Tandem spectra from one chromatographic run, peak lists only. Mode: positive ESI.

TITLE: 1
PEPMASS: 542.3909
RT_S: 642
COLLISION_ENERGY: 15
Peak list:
(525.411 37); (510.799 54); (506.116 33)
(492.556 37); (458.270 26); (453.715 46)
(429.282 26); (388.651 30); (375.371 100)
(371.240 35); (362.882 47); (349.080 26)
(345.766 28); (341.125 26); (332.281 58)
(332.084 89); (309.669 33); (270.979 39)
(263.129 28); (258.965 35); (256.158 28)
(255.156 26); (251.063 25); (233.081 26)
(182.900 40); (173.157 39); (160.035 44)
$$$$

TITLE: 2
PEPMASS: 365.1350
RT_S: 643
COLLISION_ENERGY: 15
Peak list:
(365.137 76); (347.201 86); (327.962 100)
(307.051 66); (294.139 69); (216.865 83)
(215.165 69); (201.047 55); (159.086 52)
(139.073 52)
$$$$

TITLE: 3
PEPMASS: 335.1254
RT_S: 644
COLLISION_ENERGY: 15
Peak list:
(321.311 50); (292.199 100); (277.105 77)
(273.211 87); (256.132 73); (207.100 63)
(198.994 47); (171.106 53); (145.098 83)
$$$$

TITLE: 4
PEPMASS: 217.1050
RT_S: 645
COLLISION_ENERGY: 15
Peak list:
(217.104 100); (213.142 39); (211.238 38)
(210.959 31); (204.139 46); (199.815 79)
(199.096 38); (193.925 27); (193.216 21)
(189.058 48); (187.152 41); (181.138 55)
(168.167 24); (166.013 25); (162.882 65)
(160.076 21); (147.948 32); (144.082 24)
(137.008 27); (132.999 24); (122.102 21)
(119.947 27); (119.833 44); (119.085 39)
(119.045 28); (118.939 28); (109.034 27)
(109.011 24)
$$$$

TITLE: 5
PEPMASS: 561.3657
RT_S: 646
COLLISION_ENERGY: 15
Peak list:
(561.362 100); (552.155 27); (550.903 19)
(512.907 16); (511.951 14); (500.959 18)
(495.872 25); (488.728 34); (461.319 16)
(460.254 21); (438.011 13); (436.436 29)
(415.950 16); (411.186 14); (368.025 23)
(355.672 13); (350.700 23); (338.915 14)
(321.937 27); (299.757 18); (298.015 24)
(286.271 29); (274.144 24); (272.101 12)
(264.292 18); (261.125 36); (233.856 12)
(233.809 16); (224.854 16); (222.218 36)
(200.096 42); (193.047 33); (180.035 13)
(169.196 20); (157.895 16); (109.035 13)
$$$$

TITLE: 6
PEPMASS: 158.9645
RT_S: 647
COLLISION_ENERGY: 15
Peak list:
(143.053 90); (142.068 49); (133.077 100)
(119.060 56)
$$$$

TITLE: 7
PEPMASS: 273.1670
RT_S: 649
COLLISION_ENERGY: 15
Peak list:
(273.165 100); (265.298 19); (231.192 18)
(196.116 31); (109.079 31)
$$$$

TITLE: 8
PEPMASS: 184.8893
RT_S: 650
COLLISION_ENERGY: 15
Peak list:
(172.102 96); (127.087 100); (121.101 78)
$$$$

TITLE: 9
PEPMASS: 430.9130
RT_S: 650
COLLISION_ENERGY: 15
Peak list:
(401.096 53); (375.043 40); (315.251 100)
(311.305 37); (311.297 35); (290.310 40)
(224.027 39); (217.035 35); (184.889 81)
(158.960 47); (127.867 37)
$$$$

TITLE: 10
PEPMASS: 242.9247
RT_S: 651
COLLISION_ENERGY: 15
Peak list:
(204.149 48); (190.123 27); (189.111 22)
(186.118 31); (186.093 32); (161.107 17)
(159.134 17); (147.093 32); (130.076 16)
(124.086 100)
$$$$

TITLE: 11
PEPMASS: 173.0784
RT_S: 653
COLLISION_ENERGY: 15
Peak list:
(168.932 52); (166.812 34); (163.962 34)
(161.115 34); (158.071 39); (157.075 48)
(146.896 45); (146.072 93); (142.057 43)
(139.994 100); (137.115 45); (136.140 54)
(136.005 34); (135.092 93); (131.072 59)
(127.909 32); (123.966 36); (123.165 36)
(121.860 55); (120.101 48); (118.952 43)
(106.121 34)
$$$$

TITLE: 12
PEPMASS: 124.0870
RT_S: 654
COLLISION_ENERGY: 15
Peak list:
(124.088 100); (116.155 30); (109.758 58)
$$$$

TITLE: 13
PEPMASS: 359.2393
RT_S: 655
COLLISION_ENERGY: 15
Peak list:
(359.240 100); (329.133 6); (291.363 6)
(224.024 7); (179.119 9)
$$$$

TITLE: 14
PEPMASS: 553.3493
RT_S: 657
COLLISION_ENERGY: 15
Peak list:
(553.347 25); (550.385 25); (543.873 28)
(493.305 37); (482.421 30); (437.241 27)
(434.954 31); (423.426 40); (422.305 32)
(422.218 27); (420.918 24); (420.244 24)
(381.143 38); (380.949 29); (380.318 26)
(369.955 24); (360.857 36); (359.815 25)
(359.315 50); (357.412 27); (357.290 42)
(346.720 36); (344.180 100); (340.008 29)
(335.203 26); (306.683 28); (297.689 28)
(274.950 28); (242.908 29); (233.805 27)
(232.780 27); (229.103 25); (228.829 41)
(191.192 36); (189.079 29); (158.967 25)
$$$$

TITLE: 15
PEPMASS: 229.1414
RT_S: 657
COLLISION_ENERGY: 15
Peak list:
(211.795 76); (195.090 70); (189.111 51)
(178.904 51); (176.103 43); (174.130 95)
(172.088 78); (167.845 100); (162.145 70)
(160.088 46); (158.098 43); (158.074 54)
(147.090 89); (144.082 43); (135.106 38)
(135.094 86); (134.071 62); (129.069 38)
(117.067 41)
$$$$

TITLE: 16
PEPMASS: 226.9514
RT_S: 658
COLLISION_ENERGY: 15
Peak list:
(212.065 100); (200.099 62); (190.117 96)
(189.108 67); (186.116 67); (180.833 58)
(172.107 62); (151.056 67); (134.096 62)
(130.157 83); (116.065 79)
$$$$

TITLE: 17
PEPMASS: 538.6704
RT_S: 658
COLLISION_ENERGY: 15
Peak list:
(538.663 100); (472.350 33); (378.811 38)
(367.155 86); (353.222 24); (333.993 35)
(275.125 24); (269.853 36); (268.854 25)
(252.876 44); (198.871 44); (184.889 41)
(166.032 32); (132.988 71)
$$$$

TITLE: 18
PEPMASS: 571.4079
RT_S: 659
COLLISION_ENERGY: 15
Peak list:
(551.821 63); (524.001 59); (518.915 41)
(485.330 49); (474.458 27); (458.827 75)
(437.180 33); (414.845 35); (414.274 69)
(403.225 41); (386.261 35); (375.132 43)
(343.009 35); (311.214 100); (304.994 37)
(302.807 43); (255.009 37); (222.906 45)
(208.262 39); (175.035 71); (153.087 47)
(136.005 43); (128.957 43); (116.993 43)
(108.952 29)
$$$$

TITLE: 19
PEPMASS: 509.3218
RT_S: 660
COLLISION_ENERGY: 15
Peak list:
(509.323 100); (453.800 29); (452.203 36)
(435.073 26); (434.436 34); (426.283 29)
(410.955 27); (409.733 33); (404.685 26)
(394.687 49); (392.112 24); (385.089 24)
(383.014 24); (376.741 32); (368.820 44)
(360.826 26); (347.926 63); (347.326 26)
(320.092 26); (320.017 23); (319.206 34)
(316.815 46); (296.109 27); (284.782 25)
(269.958 37); (248.927 30); (243.245 44)
(232.923 31); (230.106 37); (206.191 42)
(181.823 30); (178.090 24); (171.029 26)
(168.966 27); (164.953 38); (150.898 55)
$$$$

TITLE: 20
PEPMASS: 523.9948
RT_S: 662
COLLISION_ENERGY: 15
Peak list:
(495.320 43); (485.249 31); (467.253 47)
(437.891 31); (389.211 43); (377.192 39)
(319.932 47); (278.058 45); (275.083 29)
(252.876 59); (184.890 100); (162.987 29)
$$$$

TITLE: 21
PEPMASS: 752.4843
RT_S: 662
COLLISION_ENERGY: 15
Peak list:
(752.487 100); (709.458 42); (708.955 69)
(656.815 91); (637.923 27); (581.196 17)
(581.182 23); (515.332 21); (490.872 41)
(465.444 48); (434.337 42); (415.161 38)
(352.897 28); (335.125 20); (298.930 23)
(275.018 19); (185.891 22); (158.966 17)
$$$$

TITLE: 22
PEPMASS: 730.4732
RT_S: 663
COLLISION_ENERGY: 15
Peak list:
(730.475 100); (697.453 9); (694.936 8)
(664.545 12); (662.454 18); (630.618 7)
(601.190 12); (557.262 9); (538.822 10)
(475.308 8); (342.869 11); (232.890 18)
(229.212 8); (120.988 12); (112.893 7)
$$$$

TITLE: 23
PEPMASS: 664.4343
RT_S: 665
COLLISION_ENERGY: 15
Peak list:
(664.431 100); (657.372 2); (652.928 3)
(649.422 3); (617.487 5); (609.163 4)
(565.237 3); (533.989 3); (514.810 3)
(512.216 3); (509.557 4); (491.546 2)
(483.667 3); (481.445 3); (461.812 3)
(437.848 3); (434.389 4); (425.150 2)
(392.394 3); (384.298 3); (381.114 3)
(373.737 2); (373.001 3); (346.354 3)
(331.198 3); (313.913 2); (290.282 3)
(288.309 3); (282.828 4); (273.869 3)
(251.057 3); (235.961 2); (220.245 2)
(217.256 4); (195.074 4); (114.959 3)
$$$$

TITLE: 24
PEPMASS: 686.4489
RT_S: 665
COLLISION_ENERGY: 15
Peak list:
(686.456 100); (686.443 76); (678.526 10)
(662.993 12); (662.076 14); (646.379 10)
(585.702 14); (580.702 16); (559.722 19)
(555.457 11); (533.394 11); (522.037 21)
(519.059 10); (479.382 12); (464.959 14)
(464.569 10); (462.325 14); (426.754 13)
(425.246 16); (412.312 10); (400.776 21)
(399.999 11); (394.114 10); (383.702 12)
(370.317 17); (358.848 10); (343.025 19)
(329.728 10); (308.035 10); (271.886 21)
(206.799 15); (191.929 11); (187.131 15)
(173.159 14); (109.964 14); (105.103 12)
$$$$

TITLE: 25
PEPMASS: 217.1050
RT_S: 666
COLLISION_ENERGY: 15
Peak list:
(217.105 100); (176.124 40); (173.137 62)
(163.036 75); (146.097 50); (143.073 38)
(143.047 67); (122.095 55); (116.835 35)
$$$$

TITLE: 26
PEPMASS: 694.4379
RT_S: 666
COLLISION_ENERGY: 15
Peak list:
(684.721 26); (664.432 61); (649.211 19)
(601.916 36); (573.058 20); (571.749 22)
(558.953 28); (557.282 27); (536.610 31)
(496.519 100); (494.680 38); (466.928 20)
(453.008 19); (443.420 38); (441.896 64)
(353.058 27); (311.293 76); (292.939 30)
(288.946 20); (218.838 27); (212.193 49)
(212.059 20)
$$$$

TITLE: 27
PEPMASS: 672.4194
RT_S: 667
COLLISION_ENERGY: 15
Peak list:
(642.684 37); (642.429 100); (642.407 61)
(619.500 32); (608.731 34); (574.202 44)
(555.446 39); (502.489 41); (493.587 42)
(484.354 25); (463.342 61); (462.768 32)
(430.908 36); (417.333 98); (401.267 29)
(395.659 37); (367.940 69); (367.690 41)
(336.024 41); (336.000 34); (314.870 39)
(246.966 34); (157.025 51)
$$$$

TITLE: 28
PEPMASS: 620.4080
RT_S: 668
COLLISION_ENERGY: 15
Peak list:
(620.409 100); (609.368 2); (600.313 2)
(595.971 2); (574.825 2); (569.869 2)
(550.102 2); (536.198 2); (529.057 3)
(528.043 2); (518.968 2); (514.300 2)
(480.969 2); (460.892 2); (448.662 2)
(448.135 3); (442.028 2); (420.746 2)
(410.247 2); (402.881 2); (401.437 2)
(393.082 2); (384.391 2); (351.320 2)
(346.316 2); (345.096 2); (317.043 2)
(280.857 2); (262.750 2); (255.825 3)
(234.911 2); (229.196 2); (223.952 2)
(215.081 3); (151.136 2); (114.156 2)
$$$$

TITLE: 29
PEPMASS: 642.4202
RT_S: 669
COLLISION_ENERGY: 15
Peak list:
(642.424 100); (630.947 14); (615.729 16)
(611.451 14); (598.899 11); (588.324 16)
(580.883 15); (533.149 13); (502.433 10)
(493.529 12); (483.921 18); (469.764 16)
(460.200 21); (460.146 15); (457.892 14)
(446.304 17); (427.014 10); (405.717 11)
(402.791 19); (388.007 17); (378.021 17)
(369.658 10); (365.965 16); (362.682 22)
(359.841 19); (359.362 21); (344.802 10)
(320.858 23); (318.310 14); (226.954 17)
(221.021 14); (217.839 14); (192.024 11)
(191.794 15); (161.909 10); (130.927 11)
$$$$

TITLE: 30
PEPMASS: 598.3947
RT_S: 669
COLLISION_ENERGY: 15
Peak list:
(598.396 100); (582.858 2); (579.215 1)
(577.318 1); (574.538 1); (558.402 1)
(553.142 1); (545.200 1); (537.231 1)
(518.173 1); (512.577 1); (507.498 1)
(496.247 1); (488.256 1); (483.900 1)
(479.779 1); (464.335 1); (461.328 1)
(442.374 2); (415.090 1); (404.061 1)
(396.194 1); (395.808 1); (375.696 1)
(334.200 2); (329.164 1); (279.954 1)
(261.079 2); (260.135 1); (259.919 1)
(225.030 1); (194.123 1); (190.047 1)
(177.052 1); (144.927 1); (106.952 1)
$$$$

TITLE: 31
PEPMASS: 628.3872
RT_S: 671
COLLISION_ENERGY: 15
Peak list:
(598.899 40); (598.406 19); (598.392 100)
(589.541 34); (512.820 20); (357.144 20)
(289.049 40); (226.950 21); (185.891 19)
(170.027 28)
$$$$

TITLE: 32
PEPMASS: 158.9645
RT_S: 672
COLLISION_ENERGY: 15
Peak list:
(147.077 74); (147.069 100); (146.087 52)
(143.071 39); (142.067 47); (135.091 53)
(115.056 45); (103.052 58)
$$$$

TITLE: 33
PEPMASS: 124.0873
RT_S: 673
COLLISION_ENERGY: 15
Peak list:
(124.085 71); (107.062 71); (104.064 100)
$$$$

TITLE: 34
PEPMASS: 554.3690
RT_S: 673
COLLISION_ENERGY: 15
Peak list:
(554.368 100); (546.273 2); (539.340 4)
(513.142 13); (495.476 6); (475.317 3)
(449.096 3); (440.901 3); (431.245 2)
(417.233 2); (397.796 3); (391.405 8)
(376.907 3); (366.169 6); (363.439 2)
(361.098 4); (320.288 8); (318.035 3)
(312.331 2); (281.176 8); (276.943 3)
(265.165 4); (237.895 3); (216.922 3)
(188.946 3); (163.009 7); (160.805 4)
(160.144 3); (136.046 3); (135.943 2)
$$$$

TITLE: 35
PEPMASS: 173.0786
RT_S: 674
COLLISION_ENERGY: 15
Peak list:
(157.088 98); (131.075 98); (117.060 100)
(117.056 98)
$$$$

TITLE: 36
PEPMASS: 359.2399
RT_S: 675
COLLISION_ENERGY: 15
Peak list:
(359.239 100); (302.099 4); (291.064 7)
(281.850 4); (267.117 3); (190.162 4)
(153.962 6)
$$$$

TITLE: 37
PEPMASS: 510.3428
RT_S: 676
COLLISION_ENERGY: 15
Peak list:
(510.348 100); (502.015 13); (499.236 13)
(488.154 12); (477.353 14); (471.948 19)
(470.029 14); (465.847 25); (448.142 12)
(446.989 14); (440.312 17); (435.168 9)
(377.916 9); (372.006 16); (365.388 11)
(360.355 11); (358.429 11); (355.966 11)
(351.391 13); (348.189 14); (322.125 11)
(313.749 13); (297.905 14); (279.248 14)
(255.010 12); (245.300 12); (241.292 20)
(222.929 13); (182.910 21); (178.105 9)
(142.027 14); (135.004 16); (132.987 14)
(130.840 16); (128.992 17); (102.033 13)
$$$$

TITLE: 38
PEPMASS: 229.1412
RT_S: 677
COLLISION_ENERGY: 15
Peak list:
(229.143 100); (210.089 49); (202.058 32)
(201.134 39); (181.170 25); (172.090 37)
(156.946 25); (148.086 41); (146.071 46)
(130.053 81); (119.075 32)
$$$$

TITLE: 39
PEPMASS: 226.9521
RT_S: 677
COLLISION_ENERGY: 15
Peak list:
(170.098 62); (142.084 38); (134.097 49)
(130.125 100); (124.089 24); (124.084 71)
(124.070 77); (107.057 46)
$$$$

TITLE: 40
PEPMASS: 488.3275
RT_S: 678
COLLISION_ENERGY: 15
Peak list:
(488.332 100); (456.254 17); (431.293 16)
(429.195 14); (426.225 17); (349.796 31)
(334.857 29); (284.808 20); (256.105 23)
(221.971 14); (184.889 24); (174.183 17)
(158.962 85); (149.020 38)
$$$$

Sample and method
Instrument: Waters SYNAPT G2-S
